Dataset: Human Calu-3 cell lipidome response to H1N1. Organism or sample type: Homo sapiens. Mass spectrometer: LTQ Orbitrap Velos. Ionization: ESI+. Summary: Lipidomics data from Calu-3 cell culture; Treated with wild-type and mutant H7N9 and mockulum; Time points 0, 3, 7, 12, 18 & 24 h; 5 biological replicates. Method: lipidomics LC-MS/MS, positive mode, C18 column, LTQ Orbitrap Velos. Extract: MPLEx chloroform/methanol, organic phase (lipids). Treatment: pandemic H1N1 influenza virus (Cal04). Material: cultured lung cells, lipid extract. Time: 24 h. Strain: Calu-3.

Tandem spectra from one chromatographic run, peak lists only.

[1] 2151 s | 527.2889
```
527.2855:18,
395.2115:77,
357.1607:9,
339.1496:19,
323.1743:8,
321.1241:36,
289.0981:100,
259.0877:37,
207.0208:9,
175.1126:36,
175.0761:30,
161.0607:70,
145.0662:23,
143.0503:25,
123.0457:39,
109.0303:9,
105.0354:21,
91.0200:8
```

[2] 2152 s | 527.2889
```
518.4446:5,
510.4456:11,
509.3929:14,
495.2964:24,
469.5518:2,
467.1683:3,
442.1300:3,
439.2607:5,
413.2662:13,
395.2546:41,
377.1478:3,
357.1649:12,
339.4114:2,
328.2503:3,
321.1257:78,
289.1077:100,
259.0222:8,
143.0247:3
```

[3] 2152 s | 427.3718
```
315.1516:5,
301.1364:4,
269.2069:5,
147.0638:6,
129.0531:68,
111.0428:100,
101.0586:47
```

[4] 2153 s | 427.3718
```
410.3353:4,
409.4935:3,
315.2138:2,
287.1241:20,
269.1248:100,
141.1297:3,
128.9800:12,
111.0427:5
```

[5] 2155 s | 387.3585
```
387.3574:100,
369.3467:8,
287.2697:17,
275.2334:11,
259.2387:9,
233.2234:9,
219.2077:9,
175.1459:11,
163.1461:7,
161.1306:10,
149.1306:12,
147.1150:8,
135.1151:10,
123.1154:11,
121.0997:10,
109.1000:14,
107.0843:8,
95.0845:12
```

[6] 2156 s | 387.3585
```
369.3781:100,
331.2079:7,
301.3574:13,
287.2439:28,
275.2931:11,
261.3217:12,
259.2964:9,
257.2440:6,
247.2516:11,
245.3113:4,
233.2814:23,
221.2757:8,
219.1953:13,
207.1949:10,
193.1259:8,
189.2357:5,
179.1370:7,
85.0586:8
```

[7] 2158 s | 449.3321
```
444.1043:10,
440.9998:23,
439.8090:16,
432.3337:23,
431.2904:100,
417.3987:11,
413.3817:16,
405.3418:13,
404.4937:10,
399.3820:9,
391.1787:15,
389.0510:19,
386.3527:14,
367.0884:20,
363.8795:15,
347.1407:13,
282.9375:11,
142.1358:10
```

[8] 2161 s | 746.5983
```
746.6067:6,
729.5352:12,
728.4600:13,
711.4170:2,
687.4689:3,
686.3590:5,
605.5681:21,
561.6967:3,
547.2751:5,
522.4202:6,
508.1586:2,
339.2747:3,
184.0042:100
```

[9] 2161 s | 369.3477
```
327.0741:50,
324.3224:100,
259.2391:7,
257.2233:8,
243.2076:11,
217.1924:6,
215.1764:10,
203.1765:7,
189.1614:9,
175.1459:19,
163.1461:14,
161.1306:23,
149.1307:10,
149.0431:10,
135.1152:9,
123.1155:8,
109.1000:11,
95.0844:9
```

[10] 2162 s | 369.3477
```
351.2834:39,
327.0328:24,
324.3446:100,
313.2168:13,
280.9997:26,
259.2342:15,
257.2068:22,
243.1490:25,
233.2081:16,
229.1400:14,
217.1888:12,
215.0867:19,
203.1226:16,
189.0502:11,
175.1433:13,
163.1054:14,
161.0914:19,
149.0533:10
```

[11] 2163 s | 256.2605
```
239.1665:40,
238.1218:100,
224.1396:5,
214.0373:16,
212.0643:4,
203.1995:5,
198.0973:13,
197.0799:13,
196.2068:13,
192.1110:4,
182.1016:5,
179.1833:5,
172.2012:11,
157.0969:4,
153.1358:6,
137.0996:4,
110.1187:4,
108.1316:8
```

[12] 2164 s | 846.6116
```
829.2650:11,
828.4137:25,
810.6704:9,
803.4886:7,
787.5780:12,
768.6307:4,
759.7694:6,
759.1119:9,
726.3868:5,
709.8259:4,
688.7041:4,
661.6082:100,
639.5677:5,
628.4871:9,
608.8474:6,
586.7136:5,
564.3348:10,
184.1265:4
```

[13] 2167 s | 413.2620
```
396.3156:40,
395.2222:99,
386.1939:10,
377.9663:9,
377.3062:12,
355.2136:9,
353.2026:23,
352.3279:8,
335.2626:9,
313.1810:19,
301.1202:100,
287.2237:21,
273.1593:28,
269.1630:93,
255.1697:78,
207.0889:7,
189.0168:9,
129.0180:27
```

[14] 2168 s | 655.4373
```
639.0632:12,
638.3876:100,
637.4478:32,
612.2773:9,
611.5285:10,
599.3160:71,
597.4007:11,
595.3251:11,
591.7757:9,
585.4421:12,
583.2732:8,
555.3724:6,
543.5035:10,
535.2140:8,
517.5082:10,
505.2767:8,
475.6924:7,
461.1556:8
```

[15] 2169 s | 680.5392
```
672.0079:3,
663.4370:6,
662.3709:8,
621.4236:2,
518.4729:38,
502.5688:12,
500.4663:100,
488.4168:4,
482.3944:7,
263.2966:3,
262.1822:71,
256.2354:3
```

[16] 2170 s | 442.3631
```
425.3380:100,
424.2727:100,
397.3239:13,
386.4338:12,
384.3043:20,
383.2621:23,
382.2247:22,
377.3734:8,
369.1919:37,
357.9093:11,
357.2127:39,
341.2730:11,
313.1881:16,
287.0504:10,
284.3155:9,
270.2226:21,
254.1373:11,
174.1954:13
```

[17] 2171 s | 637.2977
```
637.2947:4,
581.2350:100,
525.1726:84,
469.1111:24,
413.0507:2,
393.0815:67,
337.0192:58,
295.1066:4,
239.0437:8,
189.1600:2,
185.0743:7,
184.0709:51,
147.1150:14
```

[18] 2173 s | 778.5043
```
761.6187:23,
760.6486:62,
735.4719:33,
722.5525:31,
721.1143:23,
719.5190:81,
696.3196:18,
693.1849:50,
680.5636:19,
637.6763:24,
630.2192:16,
610.4489:21,
560.3631:100,
524.2126:15,
496.5591:65,
478.5448:17,
283.0024:28,
184.0550:60
```

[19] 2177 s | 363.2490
```
346.2226:3,
345.2546:21,
321.0237:2,
305.0670:3,
303.0499:5,
287.2126:2,
265.0989:15,
247.0341:100,
195.1455:5,
149.0427:17,
99.0745:35
```

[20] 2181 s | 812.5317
```
794.6598:17,
776.3899:7,
769.5287:8,
768.5953:6,
756.4482:13,
754.5198:7,
753.5613:26,
752.6642:6,
727.5847:17,
725.5238:100,
724.5479:7,
715.2146:8,
714.5649:44,
627.6260:64,
605.5928:87,
594.3563:7,
207.9414:76,
184.0672:8
```

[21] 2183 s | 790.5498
```
772.5403:34,
768.9276:6,
756.7677:5,
731.4900:7,
730.4607:6,
729.6193:4,
703.6425:10,
628.4883:4,
605.6043:100,
591.3839:7,
465.4757:6,
463.3669:8,
462.3474:12,
461.3512:4,
436.0697:6,
435.1725:13,
409.2050:6,
184.0698:13
```

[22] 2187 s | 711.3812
```
703.0453:8,
694.5011:12,
693.4686:56,
692.5687:15,
684.1431:8,
675.7264:7,
654.2566:7,
653.3732:100,
652.6565:9,
626.2131:18,
617.4264:13,
613.5752:16,
612.9100:8,
611.0118:6,
570.6956:9,
565.5844:9,
526.5762:6,
351.1747:7
```

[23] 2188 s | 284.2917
```
267.0877:87,
266.2304:100,
252.7646:5,
252.0278:8,
249.2229:12,
248.2805:16,
242.1093:12,
239.1342:17,
225.1534:16,
224.1132:22,
212.2667:5,
208.2396:5,
200.2470:11,
182.1518:5,
156.0591:9,
133.1224:9,
128.0076:7,
112.1530:10
```

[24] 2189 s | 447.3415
```
417.7806:23,
407.7830:100,
391.1020:20,
358.8937:40,
356.8978:16,
318.8535:16,
179.0313:13,
149.0215:72,
147.1628:9,
147.0193:13,
117.0888:28,
117.0084:19,
97.1006:16
```

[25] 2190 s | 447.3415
```
431.1085:48,
430.1519:32,
429.3348:51,
420.1695:13,
411.3531:15,
404.3290:11,
389.2283:47,
387.2989:21,
384.0559:15,
371.3984:18,
314.3079:15,
313.3007:100,
307.2312:27,
289.1135:87,
269.1928:16,
197.2324:27,
175.1692:23,
141.1506:79
```

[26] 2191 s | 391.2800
```
279.0502:100,
260.9716:26,
251.0240:2,
166.9608:16,
148.9456:85,
113.0572:24
```

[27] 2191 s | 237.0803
```
237.0806:7,
195.0337:100,
152.9873:3,
134.9770:10,
116.9667:78
```

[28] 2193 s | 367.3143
```
357.9810:5,
350.1457:3,
349.2475:47,
340.1460:43,
331.4010:7,
325.0833:3,
311.2123:5,
310.1015:3,
308.9494:100,
307.1381:6,
305.2313:3,
281.2783:3,
233.0685:6,
213.1357:3,
207.2180:3,
205.1604:3,
175.1876:3,
117.0446:2
```

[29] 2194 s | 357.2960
```
339.2669:2,
326.8496:31,
317.8566:4,
316.8541:100,
298.8443:5,
287.0035:5,
279.9528:3,
276.8118:2,
267.9645:34,
265.9378:2,
237.9178:4,
227.9220:13,
209.9121:3,
115.0377:37
```

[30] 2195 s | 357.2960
```
340.3128:10,
339.2774:27,
329.2419:3,
321.2161:2,
313.0185:5,
297.1020:3,
269.1182:4,
265.2482:4,
245.1209:100,
244.2582:4,
227.0660:15,
132.9919:28,
115.0041:33,
113.1309:10
```

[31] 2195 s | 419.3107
```
291.2770:6,
230.0890:6,
195.0347:6,
164.9165:10,
149.0215:100,
128.0021:6,
117.0690:12,
109.0999:6
```

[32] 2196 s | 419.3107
```
402.2108:12,
401.3188:26,
392.1874:4,
383.3910:4,
363.2673:5,
361.8963:3,
361.2161:4,
359.3182:3,
347.0604:4,
297.2343:5,
293.1781:47,
275.0369:100,
265.3098:8,
223.1878:3,
166.9436:3,
154.9710:3,
148.9724:15,
127.1009:53
```

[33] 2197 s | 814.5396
```
797.5413:40,
796.7129:97,
770.2744:25,
758.3932:27,
757.7136:30,
756.5582:22,
755.5140:93,
729.4569:30,
727.6263:100,
669.3777:38,
629.6520:67,
607.6077:84,
551.1118:25,
550.2271:24,
504.5281:18,
461.2189:21,
207.9485:46,
184.0928:76
```

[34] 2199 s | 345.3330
```
328.2538:4,
327.2258:100,
313.1725:3,
299.2307:3,
289.0948:3,
287.1284:3,
283.1995:3,
253.2838:8,
197.1022:3,
127.0910:2,
97.1120:2,
93.0107:71,
75.0789:11
```

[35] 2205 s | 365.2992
```
351.2054:3,
348.3065:7,
347.3014:100,
335.4165:12,
330.1885:4,
329.3905:8,
324.6862:3,
319.3784:14,
317.0732:6,
307.0991:5,
306.2904:12,
305.2284:8,
277.1733:6,
263.1156:4,
248.9534:5,
235.2772:6,
166.0333:5,
165.0433:5
```

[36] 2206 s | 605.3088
```
605.3073:100,
399.1435:21,
337.1885:6,
335.1730:5,
315.0869:1,
281.1268:2,
279.1110:5,
269.1267:9,
265.2495:1,
251.1160:1,
225.0645:10,
161.0940:1,
149.0345:1,
123.1150:1,
121.0998:1,
109.0998:1,
97.1002:1,
95.0846:1
```

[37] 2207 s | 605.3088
```
587.4330:3,
399.1063:100,
337.1505:13,
335.2210:8,
315.1328:3,
281.1245:4,
279.1331:8,
269.0800:12,
224.9702:15,
213.0229:3,
160.9972:2
```

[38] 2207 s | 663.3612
```
607.3782:2,
605.3063:42,
551.3228:8,
527.2939:5,
495.2597:11,
399.1446:3,
185.0746:13,
184.0709:100
```

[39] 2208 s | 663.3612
```
646.3882:2,
645.3044:7,
627.2784:3,
607.4828:36,
606.1095:7,
605.3292:100,
603.3818:2,
551.4178:7,
527.3185:6,
185.0614:2,
184.0206:11
```

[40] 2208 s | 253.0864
```
239.9158:14,
235.2018:11,
235.1635:7,
229.9209:43,
211.0282:12,
195.0338:38,
192.9999:20,
168.9821:100,
150.9541:17,
135.1152:4,
132.9614:16,
126.9354:13,
123.1159:9,
116.9668:30,
109.0999:8,
108.9255:48,
98.9833:5,
95.0844:10
```

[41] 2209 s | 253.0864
```
235.1938:78,
225.2174:4,
217.1865:16,
210.9910:54,
207.1866:10,
197.2279:4,
194.9828:100,
192.9406:34,
188.9441:3,
176.9944:6,
175.0736:5,
169.0175:6,
165.1963:3,
151.0929:5,
147.1176:2,
142.8300:2,
135.1022:3,
127.0620:2
```

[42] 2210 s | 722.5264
```
504.1661:3,
291.2290:3,
247.2031:3,
186.0755:5,
185.0744:7,
184.0710:100,
133.0844:6
```

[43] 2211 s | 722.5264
```
705.5168:23,
704.7098:6,
607.5690:2,
504.1330:4,
496.3272:100,
478.3055:41,
468.3450:9,
450.3407:4,
353.1730:4,
291.1669:3,
183.9846:25
```

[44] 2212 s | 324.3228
```
307.2122:100,
306.1307:94,
292.8589:13,
292.2034:20,
289.0237:16,
288.2248:26,
282.1783:33,
278.3401:37,
268.1535:39,
265.9860:29,
264.9599:30,
264.0417:75,
240.2054:27,
220.1635:13,
211.9639:20,
210.8004:14,
137.1330:18,
109.0131:16
```

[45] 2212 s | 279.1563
```
261.2181:19,
261.1723:6,
255.9109:9,
243.2086:7,
237.1328:7,
179.0331:8,
149.0939:6,
149.0214:100,
123.1151:9,
121.0997:11,
109.1000:8,
95.0846:14
```

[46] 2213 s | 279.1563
```
262.0391:3,
261.2224:34,
251.2057:2,
236.0497:4,
222.9264:10,
216.8918:4,
215.1179:3,
209.1278:3,
205.0964:100,
201.2252:4,
195.0854:2,
193.1217:4,
191.1142:4,
187.1997:7,
166.9909:9,
153.1014:5,
149.0181:25,
113.1220:3
```

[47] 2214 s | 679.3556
```
621.2977:13,
609.5030:6,
608.4152:7,
350.1104:6,
289.0981:5,
260.1171:5,
236.1309:7,
222.0747:6,
201.2565:6,
184.0712:100,
133.0844:19,
128.9521:8
```

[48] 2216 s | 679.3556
```
670.3281:12,
662.5055:100,
661.4951:59,
641.4960:8,
627.8922:11,
621.3516:75,
619.6065:20,
616.2616:8,
611.7333:12,
605.3309:24,
604.4166:8,
593.9666:11,
521.4548:10,
491.4784:14,
465.2286:8,
463.6892:13,
369.2845:8,
184.0301:18
```

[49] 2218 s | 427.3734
```
385.3101:9,
367.3046:2,
274.2441:2,
269.2088:4,
147.0632:5,
129.0531:63,
111.0428:100,
101.0586:49
```

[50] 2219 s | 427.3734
```
410.3549:4,
409.3921:6,
367.3611:5,
287.1739:24,
269.1722:100,
128.9773:13,
111.0510:3
```

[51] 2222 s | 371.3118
```
355.0692:20,
354.2510:3,
353.1895:10,
328.9550:24,
311.1016:3,
295.0787:2,
268.2706:3,
259.1382:100,
241.0931:30,
195.0895:4,
146.9655:20,
128.9739:22,
111.0771:4
```

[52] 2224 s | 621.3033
```
621.3038:100,
604.5054:1,
603.5994:2,
565.3074:11,
560.8422:1,
535.2134:1,
509.2530:3,
479.2121:3,
453.1700:2,
441.2890:10,
433.1967:3,
385.1941:5,
377.0284:8,
359.2037:1,
353.2625:2,
347.2067:1,
335.3434:1,
321.0281:4
```

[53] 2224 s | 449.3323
```
409.7828:100,
405.2123:28,
403.3532:18,
389.2948:49,
320.0761:18,
258.9534:18,
218.9753:20,
198.0881:18,
180.8606:18,
169.0030:17,
133.1429:17,
109.0743:35,
99.0938:17,
97.9181:17
```

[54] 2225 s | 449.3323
```
449.3261:100,
440.4568:12,
433.0572:12,
432.2099:23,
431.3802:72,
421.3466:12,
412.9518:16,
393.0848:18,
391.1518:19,
389.2414:38,
363.9184:10,
359.2376:11,
346.6855:7,
315.2402:19,
313.3233:11,
308.2615:12,
305.9938:8,
109.1383:7
```

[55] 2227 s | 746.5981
```
729.4963:8,
728.5665:11,
687.6837:5,
686.5551:5,
672.4669:2,
661.0698:3,
605.6051:25,
563.4930:3,
561.5721:3,
547.4158:6,
482.5789:3,
463.2018:2,
339.3981:3,
185.0223:2,
183.9861:100
```

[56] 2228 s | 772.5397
```
764.5106:3,
755.5071:4,
754.6067:57,
753.7119:4,
740.3826:4,
737.4769:3,
729.5809:10,
713.5411:14,
688.2113:3,
685.4099:7,
641.4677:5,
640.3854:3,
631.5544:4,
590.3080:4,
551.4405:5,
520.3877:13,
465.3650:5,
184.0047:100
```

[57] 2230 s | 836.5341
```
836.5267:32,
818.6830:20,
808.9302:7,
793.3663:11,
778.3591:12,
777.5685:55,
776.6796:17,
756.5704:13,
751.4429:21,
749.4429:100,
748.5050:9,
670.6208:8,
653.5283:20,
651.5831:52,
580.4680:12,
557.0433:14,
468.3553:8,
400.1776:12
```

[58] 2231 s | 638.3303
```
621.3012:34,
593.4385:3,
582.2379:100,
581.2343:14,
526.1768:30,
525.1703:7,
470.1162:4,
469.1142:3,
425.6537:2,
404.6734:2,
394.0860:9,
393.0824:11,
384.2439:2,
338.0228:3,
337.0199:5,
251.1469:2,
184.0700:4
```

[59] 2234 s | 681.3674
```
621.3012:100,
597.8964:3,
518.4834:3,
377.0841:5,
280.2589:3,
263.2522:14,
262.2491:42,
250.2498:2,
185.0731:5,
184.0710:24
```

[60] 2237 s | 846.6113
```
828.6118:40,
819.1489:8,
803.3970:6,
787.5557:32,
786.8857:8,
761.5977:6,
760.5835:6,
759.5389:11,
755.3708:6,
732.5179:5,
682.3510:7,
661.6890:100,
660.7590:5,
639.7426:7,
584.4409:6,
564.3008:16,
562.5410:5,
482.4304:5
```

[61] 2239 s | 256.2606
```
239.1860:66,
238.1620:100,
228.1054:8,
226.2275:6,
220.9438:11,
220.2236:7,
214.9644:10,
213.9679:10,
211.0397:8,
210.1140:6,
200.0893:11,
198.9813:5,
196.0691:18,
185.1913:7,
183.9478:5,
181.1504:5,
168.1942:4,
97.0871:7
```

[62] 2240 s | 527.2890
```
527.2888:18,
395.2119:65,
357.1604:8,
339.1497:14,
321.1245:34,
289.0984:100,
259.0880:38,
207.0210:7,
177.0108:7,
175.1127:31,
175.0763:24,
161.0608:65,
145.0663:20,
143.0505:27,
123.0457:38,
109.0304:9,
105.0355:16,
91.0199:7
```

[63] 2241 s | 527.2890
```
518.8279:4,
518.2050:5,
510.1778:7,
509.2184:11,
495.2458:24,
469.5386:2,
439.1659:9,
413.1643:7,
395.1759:40,
357.2041:13,
321.0982:100,
289.0399:94,
259.0244:6,
175.0457:2,
143.0787:5
```

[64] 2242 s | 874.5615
```
856.7419:17,
848.1871:4,
838.4795:5,
815.7018:18,
790.4175:7,
789.5269:61,
787.5903:54,
786.5345:4,
754.8461:8,
751.5120:4,
743.4255:5,
721.7504:3,
689.6653:100,
688.8033:4,
614.6603:7,
590.2664:11,
337.0979:5,
287.0910:8
```

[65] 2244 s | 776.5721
```
759.4979:7,
758.4020:32,
746.7532:6,
745.4515:9,
733.5308:12,
717.6545:6,
716.9846:15,
678.7399:9,
653.4219:5,
643.3594:5,
607.5754:6,
600.3777:6,
591.5762:35,
589.5948:10,
575.5008:6,
504.2876:6,
478.3246:8,
183.9672:100
```

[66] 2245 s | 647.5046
```
630.4861:2,
629.4287:18,
603.0987:3,
590.2725:2,
589.2864:56,
588.6074:3,
587.5209:3,
562.1240:3,
549.6748:3,
535.4313:2,
529.5538:2,
469.3420:2,
251.1564:2,
184.0503:100
```

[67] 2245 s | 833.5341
```
746.4703:28,
583.8570:7,
472.3519:6,
386.0091:7,
371.3147:6,
219.1709:29,
185.0740:14,
184.0709:100,
182.7838:6,
142.9456:8,
125.9910:5,
124.9365:7,
114.9437:5,
106.8899:5,
93.0795:5,
92.9145:5
```

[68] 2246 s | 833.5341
```
816.4373:20,
815.6566:30,
803.6833:13,
773.6290:18,
770.5966:11,
746.5510:100,
745.6847:13,
656.3920:7,
648.5781:11,
634.9001:9,
620.3782:12,
598.5776:9,
597.3936:7,
504.3886:15,
501.4471:7,
479.1988:7,
355.0226:19,
281.0846:8
```

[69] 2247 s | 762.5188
```
745.7053:4,
744.6318:21,
731.3424:2,
699.9548:2,
621.5380:9,
605.7321:3,
577.5562:100,
574.8195:3,
480.3377:3,
424.2495:3,
186.1184:2,
185.0667:6,
183.9810:26
```

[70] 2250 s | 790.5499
```
773.5096:4,
772.5197:20,
748.0627:3,
731.5439:17,
730.4973:2,
703.9282:3,
676.6855:3,
643.3601:3,
605.6188:100,
591.4866:11,
575.6984:2,
508.3825:4,
462.1964:4,
461.2622:10,
436.3023:2,
315.0884:3,
184.0595:11
```

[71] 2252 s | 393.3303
```
384.4673:13,
376.2795:11,
375.2320:100,
374.2080:8,
357.1749:16,
351.2457:7,
349.0474:15,
347.3242:12,
333.2516:21,
327.3177:8,
281.2788:40,
280.1151:19,
263.2616:13,
239.2213:10,
154.9993:20,
151.1592:16,
149.9693:22,
149.0508:45
```

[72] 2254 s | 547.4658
```
547.4628:17,
237.2185:13,
219.2084:11,
163.1461:9,
149.1305:29,
137.1310:16,
135.1152:65,
133.0842:8,
128.9514:9,
125.0946:7,
123.1155:33,
121.0998:82,
111.1157:16,
109.1000:57,
107.0844:25,
97.1001:39,
95.0846:100,
93.0688:31
```

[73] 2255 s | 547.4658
```
531.4520:9,
530.3327:100,
529.4191:53,
504.5717:9,
489.6852:11,
488.8842:17,
487.5559:12,
486.7320:10,
473.4638:10,
471.2973:10,
463.1031:13,
462.3100:9,
461.2186:17,
415.4553:8,
265.2452:26,
237.2589:35,
149.1284:9,
135.1106:12
```

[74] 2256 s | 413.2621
```
413.2614:100,
396.3632:10,
395.2458:43,
376.9163:4,
372.1709:3,
371.2858:3,
355.2566:8,
352.8512:15,
339.3432:3,
313.1154:9,
301.1835:45,
297.1980:3,
272.9963:5,
269.2217:18,
255.2225:28,
227.2322:3,
129.0528:7,
111.0828:5
```
